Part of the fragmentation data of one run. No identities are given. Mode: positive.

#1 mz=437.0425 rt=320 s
127.0956 49
136.1432 55
142.9991 48
171.1004 48
173.0716 49
185.0085 59
187.0798 51
215.0968 45
230.0750 48
245.8160 64
279.1005 44
283.0445 42
291.2125 60
291.8343 49
294.1830 48
303.1184 100
304.1263 33
307.3349 37
307.6664 44
309.7891 37
331.1131 48
343.0764 45
344.6707 41
356.0326 41
371.4044 36
374.7951 42
378.0077 48
379.0571 49
381.4517 75
433.6789 54

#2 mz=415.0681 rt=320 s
103.0521 6
105.0722 10
107.0868 34
117.0657 9
119.0444 8
119.0851 100
119.1291 2
119.9669 9
120.0912 17
126.0544 7
132.0798 8
133.0675 9
135.0827 8
136.0921 8
144.0840 3
150.0990 8
151.0761 10
153.0245 6
156.0901 5
186.1066 7
188.0966 5
190.9901 7
192.0175 8
197.0753 6
206.0318 8
242.9662 9
255.1332 7
267.8742 6
284.8992 10
297.9005 6
303.9320 6
353.1393 9

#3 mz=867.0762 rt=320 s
163.9701 2
195.8172 2
251.8029 2
269.2081 3
324.0851 3
327.2422 3
348.7584 3
376.6700 3
377.2071 2
384.7200 3
395.2967 2
404.1822 3
410.2750 2
415.0660 2
417.1894 3
420.3254 3
424.4895 2
436.0114 2
437.1772 3
439.1005 3
440.8789 2
447.6875 3
450.7188 3
453.1683 100
454.1744 30
454.9854 3
455.1644 17
456.1675 3
456.2174 2
456.9871 2
499.1889 3
521.1215 2
522.1386 2
540.1460 2
770.7634 3
777.1253 2

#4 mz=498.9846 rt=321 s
98.9737 17
132.0776 25
133.9805 19
140.1621 21
145.0029 21
158.0832 18
158.9608 19
174.0882 38
174.1284 18
175.0988 21
195.8060 16
199.0866 16
201.1135 22
203.0147 19
215.1203 23
217.0540 16
226.1104 15
241.0974 28
241.1424 16
242.0915 16
243.0314 20
267.1450 21
284.1370 100
285.1485 27
286.1418 16
312.0879 25
312.1339 28
314.0846 19
316.0063 18
322.0782 16
337.9165 17
426.1231 24
437.2299 21
438.1779 17
439.1588 18
497.2698 19

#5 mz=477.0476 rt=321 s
133.9759 31
135.0846 46
152.9974 46
154.0578 45
173.0140 42
196.0540 45
197.0501 38
212.0486 48
213.0468 59
238.9715 35
238.9931 26
239.0511 35
239.0837 82
240.0403 39
241.0343 38
255.2604 20
258.0599 32
321.0503 41
323.0970 41
323.1341 100
324.0958 31
326.0982 33
326.1378 46
326.9794 25
341.0702 33
342.0817 35
359.2054 49
363.2036 33
370.1359 33
390.1506 57
410.3193 38
430.0805 21
456.3619 21
474.2141 64
475.2553 43

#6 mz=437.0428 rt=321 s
99.0449 48
106.0742 53
119.0855 40
124.9929 49
133.0628 63
177.1987 62
185.0111 46
192.0366 47
240.7375 48
244.9649 37
250.8625 60
255.0789 45
257.0407 48
279.1125 54
280.6886 39
283.8887 48
285.1308 47
287.8021 47
303.1262 100
304.1295 56
305.1161 45
313.1292 49
333.1549 44
337.0935 44
338.3517 43
349.2712 47
351.6558 76
361.4114 39
383.0195 44
383.3390 40
393.1309 51
400.9593 52
408.1408 60
430.7697 47
432.9949 44
434.0724 45

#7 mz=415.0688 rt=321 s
97.0740 3
103.0601 3
104.0617 8
105.0686 7
107.0855 12
107.9270 4
112.0429 3
113.9831 3
116.0493 2
117.0702 6
117.0936 4
119.0030 4
119.0856 100
119.1181 4
120.0874 7
121.0614 3
121.0923 3
129.0528 4
131.0593 5
133.0611 9
134.0726 4
135.0798 19
136.0910 4
142.9680 3
143.0013 2
148.1060 3
159.0781 3
193.0419 3
218.8933 4
229.9299 3
240.9197 4
273.0290 3
295.1893 2
323.1396 5

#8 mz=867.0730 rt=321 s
157.0613 2
198.9375 2
204.8193 2
221.8863 2
226.2089 2
236.0085 2
281.1990 2
328.9466 2
331.1997 2
332.0261 3
343.2272 2
382.9260 2
384.1031 2
392.2829 2
392.8429 2
413.1904 2
414.9886 3
424.9034 2
425.1660 2
437.1861 2
438.7498 2
448.1841 2
449.8753 2
450.8552 2
453.1668 100
454.0345 2
454.1689 30
455.1699 17
456.1722 5
457.1457 2
457.1953 2
468.8782 2
538.1358 2
584.9679 2
644.8148 3
756.9343 2

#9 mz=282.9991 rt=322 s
95.0864 20
103.0561 27
108.0189 48
120.0453 24
134.0265 18
143.0751 34
146.0544 29
149.0109 30
150.0306 20
151.0405 46
152.0657 36
153.0687 21
155.0796 21
157.8755 20
158.0706 21
163.0411 21
168.0575 27
169.0612 38
170.0656 24
172.0857 25
183.0512 29
183.0886 22
186.8185 25
197.0560 42
211.0729 21
212.0832 28
212.8201 17
225.0579 25
228.1829 25
240.0370 23
240.0779 100
241.0831 19
245.0646 27
254.9137 30
268.0693 73
269.0739 33

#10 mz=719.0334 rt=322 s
149.0206 9
181.0985 12
205.9345 11
211.9470 11
224.2853 7
228.1047 9
234.9395 10
294.0073 13
301.6978 13
309.8309 9
316.9266 7
356.9229 6
367.8417 12
368.7966 10
377.4465 8
385.7822 12
405.1027 12
413.8784 13
427.2657 7
435.2051 10
436.4100 10
437.1919 100
437.2961 8
437.9914 6
438.1939 30
439.1989 9
446.8831 9
454.2169 8
468.0641 12
483.7549 8
518.8961 11
534.8024 8
539.7894 11
546.0685 9
565.1442 12
717.3604 9

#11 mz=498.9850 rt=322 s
123.1396 23
124.9996 38
140.9240 38
141.0798 39
156.0055 28
174.0900 56
198.2307 27
200.0929 30
213.1015 30
214.1053 26
215.0499 18
215.1163 57
217.1741 17
231.0177 21
233.0459 28
234.1196 35
241.0961 28
241.1237 54
251.2157 35
272.1877 33
284.1391 100
285.1445 34
289.0899 23
312.1337 53
322.1136 28
330.1683 24
343.0724 39
356.1337 26
382.1475 24
423.8251 31
428.2536 18
437.1005 18
438.1789 20
438.9791 23
453.1568 31
497.2782 26

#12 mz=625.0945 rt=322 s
102.0684 11
142.0630 9
143.0823 8
144.0744 7
177.1112 7
212.1255 16
221.1606 9
227.1228 8
256.0983 19
269.0087 9
269.0642 8
271.0266 10
271.1224 100
272.1248 10
283.1227 9
285.1356 24
286.1534 11
287.1474 8
297.0764 8
299.1382 8
342.1661 9
346.2352 9
355.1905 23
356.1862 14
356.2112 12
372.9245 8
402.0400 9
437.1923 15
453.9455 9
537.1385 10
573.1766 8
589.3323 12
598.6942 8
621.4092 8
622.4316 10
622.8935 9

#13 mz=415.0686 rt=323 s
99.0469 4
102.0484 5
103.0538 7
104.0658 9
105.0679 9
106.0722 3
107.0843 19
107.1476 3
108.0970 3
111.0508 3
115.0566 9
115.9422 3
117.0700 4
118.0692 3
119.0863 100
120.0892 12
133.1019 5
135.0835 19
136.0851 4
143.0859 3
149.0668 3
151.0783 5
167.0863 5
183.1103 3
198.9825 3
275.8911 3
297.1040 3
313.0871 3
328.8787 6
335.0323 5
355.2180 6
366.2443 3
369.2174 4
371.2087 5
392.1807 3
413.2675 4

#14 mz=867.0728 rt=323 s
165.9255 4
260.9260 5
271.9089 4
277.8981 5
303.1171 6
310.0693 4
339.1688 5
339.9389 5
368.8886 4
376.1641 5
387.7238 5
398.1349 4
410.3155 5
417.7748 6
437.1861 11
438.4833 6
438.7543 6
448.2013 6
452.8270 5
453.1632 100
454.1675 44
454.2268 8
455.1656 10
456.1705 5
459.2106 4
461.8331 4
516.2792 6
531.1270 6
533.4642 7
644.8152 4
646.0591 5
650.8434 4
691.6888 5
741.9568 5
775.0349 4
820.7132 4

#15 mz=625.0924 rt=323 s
130.0656 17
142.0629 16
144.0864 14
158.1107 11
159.1585 16
174.1126 21
198.1160 12
199.1314 13
212.1194 15
256.0974 34
257.1207 12
271.1211 100
272.0598 12
272.1269 33
283.1204 28
284.1304 15
285.1393 27
295.1108 12
300.8724 15
324.1567 11
327.1341 12
355.1891 17
355.2556 10
356.1901 16
371.1512 12
376.8206 12
421.2235 11
437.1897 37
438.1898 31
460.1153 12
463.8284 10
525.3998 23
594.0723 11
608.4493 11
622.4171 10
623.4056 12

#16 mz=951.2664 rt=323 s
194.1108 10
196.9272 8
245.1021 7
302.1199 10
333.0680 9
336.1333 7
338.8793 7
390.0512 8
390.1967 7
413.9030 10
419.1595 12
436.2731 17
437.1910 100
438.1899 67
439.2067 10
440.2021 8
440.2939 7
454.1790 8
456.0430 9
460.8157 8
463.1728 9
477.1337 9
480.1898 11
481.1934 7
497.9889 8
532.2881 10
537.4160 7
537.4664 8
543.1335 8
543.8063 8
565.1147 10
652.7387 8
698.8469 9
716.1204 9
760.9373 12
796.7383 8

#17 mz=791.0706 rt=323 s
259.1128 24
275.7755 18
325.1751 32
332.8174 23
344.8406 20
345.0255 28
425.8560 17
429.8328 27
435.9780 22
437.1954 100
438.1960 22
439.2046 28
447.2032 24
453.1574 21
473.1678 17
484.1581 17
536.1384 24
537.3899 26
538.3957 35
542.7486 17
545.2321 14
556.1704 24
565.1194 22
566.1324 19
589.1829 20
597.7405 20
624.0916 19
640.1639 29
642.0991 22
655.8646 21
667.3522 19
722.8629 21
724.6245 27
740.7592 28
772.3997 14
772.4384 24

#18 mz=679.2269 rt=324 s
123.9428 69
136.0086 22
260.0974 63
260.8587 56
293.1893 59
315.9216 72
325.2256 46
358.0109 63
388.1044 31
390.7673 60
391.1608 37
398.8703 49
412.8553 27
435.4051 45
437.1891 35
438.2115 60
446.9469 33
449.2430 50
453.1874 23
455.3848 28
457.8047 53
462.8006 24
483.9745 50
505.2372 50
514.2512 29
536.8210 35
538.3993 35
552.9744 33
558.7648 35
588.3093 32
616.0930 35
620.1208 46
644.9725 42
677.4431 100
677.4918 65
677.5613 44

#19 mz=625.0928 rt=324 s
142.0654 36
153.8752 36
212.1075 39
241.9220 34
256.1000 25
257.9577 30
260.8909 31
271.1214 91
272.1115 37
272.1206 24
278.0908 32
282.1246 22
283.1214 61
285.9384 23
295.1091 33
304.0397 23
313.1543 27
335.9402 21
340.8646 23
349.0555 27
350.8878 25
355.1799 32
355.2039 100
356.1855 57
356.9046 22
361.0904 26
363.1355 30
409.6788 51
429.1814 27
486.7852 29
538.4131 31
555.1301 22
566.1293 24
581.7336 21
622.4138 42
623.4161 49

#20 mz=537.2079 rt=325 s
115.9700 11
149.0353 87
165.0448 100
183.0888 70
185.1033 39
200.0058 87
289.1883 65
300.8828 76
307.9632 74
323.9597 43
326.1126 76
343.1243 65
346.8098 72
398.8303 89
434.2013 74
435.1711 52
440.9750 72
442.8578 98
456.8382 93
494.9026 63
522.0113 61
535.2126 61
535.3829 61

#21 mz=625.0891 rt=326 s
115.9872 7
128.8473 7
142.0672 11
144.0816 7
158.8976 7
158.9628 8
168.1764 7
169.0990 7
170.0788 8
171.0912 7
181.0933 7
184.1352 8
185.1087 9
212.1165 18
228.9142 8
255.0950 7
256.0987 30
257.1034 9
259.0744 7
271.1222 100
272.1291 26
283.1220 40
284.1313 19
285.1365 16
289.0530 7
298.1376 7
312.1371 7
355.1899 43
355.2273 10
356.1965 23
389.3991 9
430.8774 8
431.1997 7
507.6780 7
580.1166 7
621.4087 8

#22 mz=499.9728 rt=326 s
127.0081 41
156.0404 37
158.9803 33
164.0262 59
166.0423 100
167.0483 37
168.0396 32
174.2124 38
204.0028 52
205.0497 63
206.0089 35
215.9763 36
217.0540 39
220.9507 59
226.1852 30
226.9431 51
231.9869 37
243.0407 37
243.1059 41
270.9121 34
274.0991 35
277.0132 44
282.7097 33
301.0969 33
302.1200 45
322.0817 40
324.9168 39
360.9200 41
373.1593 30
398.0755 57
417.1690 37
426.0984 55
435.2013 32
444.0747 40
445.0945 53
497.1810 43

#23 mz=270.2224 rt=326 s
118.1059 6
138.0401 27
141.0258 23
153.1279 18
158.1879 100
173.0637 12
213.1339 27
244.1217 15
244.9433 20
255.0950 21

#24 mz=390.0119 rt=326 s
109.1064 16
136.9945 17
146.1435 18
155.0773 17
180.0289 17
180.9487 15
196.0763 16
214.0764 21
230.0408 16
231.0360 47
232.0521 16
233.0546 36
234.0438 48
243.0847 15
244.0508 21
245.0578 71
246.0652 20
250.2672 17
258.0679 44
260.0612 16
261.0322 17
262.0622 15
273.0950 18
275.0852 17
276.0765 36
284.2814 15
290.1029 16
302.1284 100
303.1360 22
303.1622 22
304.1271 37
305.1158 21
306.1139 21
312.1607 22
332.1243 15
349.1282 17

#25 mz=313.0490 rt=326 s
115.0545 9
140.0443 10
143.0705 8
144.0793 8
146.0497 8
154.0677 16
167.0683 9
171.0900 9
184.0947 10
185.1006 9
188.8617 9
195.0993 9
196.0930 10
197.0529 9
202.9778 8
208.1627 8
212.1154 7
219.0113 9
254.0943 12
255.0935 30
255.7885 8
256.0991 100
257.1022 30
258.2133 8
267.1125 7
268.0923 9
269.1079 33
270.1069 8
270.7156 8
271.1230 86
272.1237 21
273.9607 8
280.8522 8
282.1311 9
283.1281 8
285.1453 8

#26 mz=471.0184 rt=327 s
121.0636 28
133.0169 21
133.9874 20
135.9992 16
176.9974 25
177.8988 26
191.0670 23
194.0248 16
196.0538 16
210.0765 21
212.9827 19
215.0675 21
229.1008 16
230.1111 28
239.0553 100
239.1652 23
241.0650 19
255.1012 13
259.0838 12
272.0466 19
277.9876 19
280.9454 24
282.1280 21
295.1190 18
323.1138 48
323.1504 26
324.1314 13
346.2093 13
348.8362 21
349.1820 13
375.0530 21
390.1494 27
396.1675 23
423.1412 12
456.1575 18
456.2000 18

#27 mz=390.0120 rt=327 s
123.8784 11
149.0244 11
158.0831 11
169.0927 13
169.2128 11
193.0294 15
194.0442 25
195.8059 12
196.0343 12
198.1271 12
214.0471 14
220.0550 11
223.2463 13
231.0486 17
232.0523 56
233.0568 26
234.0347 22
234.8511 11
236.0257 13
241.0712 11
242.0332 11
244.0935 11
246.0569 15
247.0815 11
248.0448 11
250.0329 12
258.0674 37
260.0477 15
260.0664 16
263.0456 14
270.1435 13
302.1272 100
303.1362 17
305.1230 22
312.1567 18
330.1245 11

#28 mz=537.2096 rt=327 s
105.0722 60
119.0877 71
159.1409 25
192.0091 78
197.8442 19
207.0728 41
209.0969 62
220.9357 59
238.0431 62
290.0654 68
292.1878 40
296.3462 54
306.7313 59
322.0494 48
336.0691 65
351.7566 75
401.2304 48
402.2357 65
410.1819 71
417.0346 40
427.9366 46
434.1803 100
434.2881 41
435.1886 57
435.2343 73
437.1838 56
471.1739 43
471.2127 33
471.2905 70
481.1539 46
488.1380 43
491.1415 83
506.1496 37
525.5091 19
535.2076 43
535.3503 65

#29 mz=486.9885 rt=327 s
105.0640 25
115.0589 41
116.0193 36
116.0686 26
118.0432 36
130.0658 28
132.0786 54
135.0862 25
144.0828 24
160.0752 30
162.0862 38
163.1046 27
168.9799 25
171.1081 24
187.0879 24
190.0807 23
213.0844 28
220.0580 24
220.0905 25
240.1234 26
251.0655 35
253.0455 23
253.0803 37
255.0817 26
269.0802 100
270.0936 32
281.0775 58
282.0741 28
299.1727 26
309.0397 31
312.9039 29
322.9429 27
323.0896 23
412.1635 32
440.1339 58
485.2840 24

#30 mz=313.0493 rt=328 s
135.0400 16
142.0604 44
143.0752 21
144.0338 33
144.0768 19
147.1485 26
150.9682 25
153.9787 21
155.0747 23
158.9225 23
161.9957 14
169.0135 11
169.0731 24
183.0941 19
184.0190 19
211.0585 20
212.1203 21
229.9421 4
231.0480 20
235.0067 23
242.0956 21
244.9805 9
246.0346 20
254.0949 40
255.0937 15
255.2125 5
256.0999 77
257.0994 40
257.7625 25
258.1007 22
268.0858 12
269.1093 16
271.1227 100
271.1544 16
272.1286 71
298.3058 21

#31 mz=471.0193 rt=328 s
130.0631 22
132.0888 22
134.9150 8
135.0834 37
139.0143 33
175.1170 29
184.0566 31
185.0925 29
190.9596 25
215.1053 23
218.8843 25
231.1053 30
238.8666 18
239.0588 100
240.0554 26
240.0893 33
259.0804 18
272.1252 10
284.0898 12
304.8482 11
323.1104 19
323.1209 22
324.9415 39
325.9935 17
346.1128 20
351.3645 19
359.1257 15
363.8975 14
364.8359 3
372.1483 17
383.1634 19
390.1503 22
391.1600 17
398.1305 16
456.1402 28
461.2040 14

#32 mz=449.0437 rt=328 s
107.9662 6
115.0522 9
141.1059 8
144.0849 16
145.0794 7
156.0750 7
160.0825 7
160.1265 10
166.0638 6
168.0006 8
168.0806 17
169.0885 6
183.0927 6
184.1013 7
185.1044 19
202.2183 7
211.0884 46
211.1256 8
212.0880 6
212.1266 7
213.0981 12
219.0640 5
239.0833 14
241.0771 6
253.9230 7
254.1285 100
255.1285 15
256.1415 6
282.1226 53
283.1273 7
301.9777 6
306.1284 8
309.2774 7
311.1037 6
395.1339 6
447.1942 11

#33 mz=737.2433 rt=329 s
107.9662 48
129.9837 36
142.0674 39
188.9900 40
262.9550 54
293.7239 32
303.1063 40
333.1039 50
337.1700 39
386.9243 38
428.8260 43
437.1793 49
438.1703 32
439.1457 32
441.3924 45
462.3245 40
471.1779 100
486.1564 49
489.8584 43
491.4852 38
512.0950 36
517.1246 33
529.5862 35
531.1813 39
532.8569 37
536.9030 43
537.3919 82
539.2066 37
562.8075 46
567.1408 42
571.2719 45
586.0607 48
601.6486 55
675.0393 36
680.5576 60
726.5428 33

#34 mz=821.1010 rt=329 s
105.0691 31
128.0441 24
130.0659 25
146.0663 32
151.0903 27
156.9415 20
167.8253 25
174.0579 30
190.0092 27
250.8560 30
255.1487 20
261.1023 100
262.1090 20
263.1199 48
266.7901 21
276.1090 25
289.0922 49
299.9682 23
301.0964 31
308.1363 24
394.8768 23
407.1801 26
412.1971 59
432.1295 20
471.1732 20
493.7071 20
498.2059 20
520.8380 24
539.1558 25
539.2507 24
548.8344 22
623.0670 27
625.9866 20
673.3145 21
674.2977 25
700.4622 20

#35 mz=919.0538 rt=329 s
146.9866 20
236.9632 12
259.0900 17
319.9488 13
321.9376 16
343.8947 16
382.3379 18
403.9296 12
410.3308 14
426.0773 13
433.9335 18
454.9283 17
465.9648 19
471.1717 100
472.1028 19
472.1749 25
472.1859 36
473.1888 12
477.9196 12
491.0573 19
515.9982 12
543.9885 16
546.9476 17
564.4140 12
565.9504 19
585.9740 14
643.0922 12
657.9635 13
659.9937 12
677.9785 33
692.6357 13
739.2964 12
789.9934 62
790.9821 18
900.1349 16
909.8763 16

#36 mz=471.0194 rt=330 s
130.0610 94
135.0100 67
185.0979 85
190.0835 73
192.1360 58
210.1285 65
212.0892 63
228.1500 65
239.0560 73
240.0434 81
240.0711 71
257.0856 54
270.1330 100
302.1580 94
316.1620 90
323.1201 79
337.1704 85
397.2142 10
403.1505 71
403.2064 77
457.1913 48

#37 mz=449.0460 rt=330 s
128.9489 11
129.0733 24
160.0889 23
185.1114 24
209.8113 23
211.0920 45
234.9763 21
235.2754 36
239.0730 21
241.0806 20
254.1298 100
255.1172 28
282.1163 37
282.1332 11
283.1161 32
304.8486 32
305.0572 31
308.9209 21
349.8389 3
380.1971 28
419.2366 14
444.2158 21
447.1824 52
447.2959 22

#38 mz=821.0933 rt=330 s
106.0651 12
130.0565 21
146.0689 11
156.0454 11
167.0836 13
169.9049 10
219.0967 12
239.2023 16
261.0482 11
261.1027 100
262.1143 12
263.1189 19
289.0911 32
290.1028 9
291.1128 24
316.1018 9
348.8773 10
366.9798 12
367.1819 12
394.1499 11
402.1361 12
410.1781 10
412.1974 11
432.1384 10
437.2007 11
455.1169 14
489.8194 10
511.4428 9
512.8165 10
534.1724 10
537.3805 9
624.9919 10
659.0132 13
672.2859 13
673.2780 12
676.0023 10

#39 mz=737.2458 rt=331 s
132.9803 100
135.0007 82
220.0523 100
235.1320 67
258.1175 96
290.9239 69
321.1324 55
346.0245 76
369.2519 55
402.8949 59
437.1921 76
437.7170 76
438.1918 47
443.8720 55
468.7882 65
472.7827 82
489.5773 86
499.4692 69
507.2163 47
508.8626 57
509.6935 57
529.0193 67
529.1796 94
530.2056 90
544.6050 88
583.9291 49
630.3223 47
634.8275 51
640.6124 67
661.4445 71
663.5121 82
679.4014 49
691.9927 49
724.0302 51
734.2681 53
735.4766 59

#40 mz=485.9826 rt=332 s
115.0567 17
117.0894 17
130.0225 23
130.9751 19
131.0731 22
132.0794 48
133.0813 20
135.0840 15
136.9875 22
144.0835 15
145.0748 21
149.0329 21
160.0734 20
176.0724 19
177.0743 21
190.0808 26
201.0853 15
211.1974 21
213.0857 19
218.0904 16
220.0552 22
226.0667 20
237.0464 21
240.9725 20
253.0425 15
258.2805 17
269.0788 100
270.0865 19
271.0841 15
281.0797 43
282.0543 19
310.0800 20
327.0946 17
327.1666 19
365.1368 18
381.2069 16

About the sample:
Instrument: maXis
Preparation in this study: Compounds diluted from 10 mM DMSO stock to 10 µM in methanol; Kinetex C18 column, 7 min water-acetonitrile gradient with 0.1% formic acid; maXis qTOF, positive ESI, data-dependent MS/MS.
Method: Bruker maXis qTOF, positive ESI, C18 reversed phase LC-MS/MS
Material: natural product library compound MLS001158092
Run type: standard
Data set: NIH Natural Products Library
